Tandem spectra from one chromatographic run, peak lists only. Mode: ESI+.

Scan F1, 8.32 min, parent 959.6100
131.0002 105
145.0161 91
153.0209 112
167.0361 107
170.9952 240
174.9896 499
181.0518 246
185.0105 495
189.0060 999
199.0266 486
203.0213 433
209.0853 95
217.0368 109
239.0584 91
325.0244 304
338.1730 107
339.0380 90
339.1840 403

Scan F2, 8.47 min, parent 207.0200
84.9459 15
115.9641 999
116.9725 51
133.9746 218
138.9801 16
142.9749 15
156.9907 44
165.1136 15
165.9911 63
184.0016 103

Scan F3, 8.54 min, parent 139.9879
57.9353 165
72.9374 10
74.0967 68
98.9613 92
116.9719 999
126.9674 14
139.9879 52

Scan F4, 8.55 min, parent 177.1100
58.0657 41
88.0218 96
94.0657 47
94.8999 73
119.0495 70
134.0707 46
135.0659 43
135.9266 519
136.0868 218
153.9369 999
153.9803 79
177.1139 821

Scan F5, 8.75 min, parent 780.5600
57.0704 42
81.0699 37
86.0967 161
146.9819 65
184.0734 999
194.0956 33
264.2684 398
437.7903 37

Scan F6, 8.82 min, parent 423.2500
116.9719 299
116.9846 253
131.0001 263
145.0157 239
157.0160 214
158.9953 424
173.0104 531
174.9902 637
177.0054 412
185.0107 285
187.0265 240
189.0055 925
191.0211 232
199.0263 223
203.0214 236
341.1995 671
359.2093 999
377.2183 381

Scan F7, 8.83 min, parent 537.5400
53.0357 56
57.9092 54
95.8992 58
276.9290 61
281.2941 153
282.2782 999
299.3055 135

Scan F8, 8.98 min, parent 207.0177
115.9641 999
116.9725 41
133.9746 218
138.9799 17
148.0869 16
156.9910 49
165.1136 18
165.9909 70
184.0014 106

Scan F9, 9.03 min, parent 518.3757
56.9041 17
57.0703 48
83.9579 17
182.2307 23
249.0664 148
305.1294 355
306.1327 23
361.1926 999
362.1964 117
417.2553 442
418.2597 34
473.3162 231
474.3204 32

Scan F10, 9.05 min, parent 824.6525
136.9986 37
184.0726 294
200.0257 38
264.2682 999
278.2853 58
282.2787 52
725.9092 48
824.6487 163

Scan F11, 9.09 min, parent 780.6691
56.0500 17
67.0546 29
81.0701 21
82.0654 27
86.0965 102
97.1011 21
110.1209 16
125.0001 28
146.9826 21
169.1578 16
184.0734 798
252.2689 101
264.2688 999
265.2719 96
282.2801 69
354.3776 18
565.7135 21

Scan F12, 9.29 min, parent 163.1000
55.9349 20
71.9296 27
72.9374 236
84.0262 21
90.9476 72
105.0334 82
113.9638 880
121.0756 22
121.9575 26
122.0711 105
131.9743 223
136.0764 20
136.0867 36
163.0978 999

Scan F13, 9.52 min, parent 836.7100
57.0702 24
67.0542 28
80.0100 26
81.0699 41
82.0651 38
85.8953 28
95.0859 55
107.0849 35
109.1013 44
184.0725 38
236.9622 40
252.2684 137
264.2683 999
280.3001 44
292.2993 303
656.6263 45
760.9536 40

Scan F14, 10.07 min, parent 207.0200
61.9517 14
74.9379 14
83.9864 14
115.9641 999
122.9249 19
133.9747 137
156.9910 24
165.9911 24
184.0012 107

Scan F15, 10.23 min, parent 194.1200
51.9574 61
58.0657 114
135.0442 831
152.0818 63
194.1169 999

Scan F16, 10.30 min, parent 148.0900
120.0655 39
123.9646 215
124.9681 172
148.0868 999

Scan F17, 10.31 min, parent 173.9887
118.9677 999
132.0809 942

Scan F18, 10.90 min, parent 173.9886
51.0573 198
70.9398 245
118.9669 475
122.0324 243
132.0809 999

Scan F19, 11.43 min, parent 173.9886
122.0972 239
132.0807 999

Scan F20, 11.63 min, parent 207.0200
58.0656 27
115.9641 999
123.9183 23
131.9689 32
133.9747 256
153.1461 25
156.9905 34
161.0707 24
184.0018 138

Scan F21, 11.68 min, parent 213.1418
66.9278 41
85.0001 46
129.0480 220
145.0426 331
195.1315 203
213.1420 999

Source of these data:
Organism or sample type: Mus musculus
Acquired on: Q Exactive
Preparation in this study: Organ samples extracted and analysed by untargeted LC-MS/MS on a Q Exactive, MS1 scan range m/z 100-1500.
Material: lung
Sex: female
Data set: ABX 3D Mouse Plates 22-28
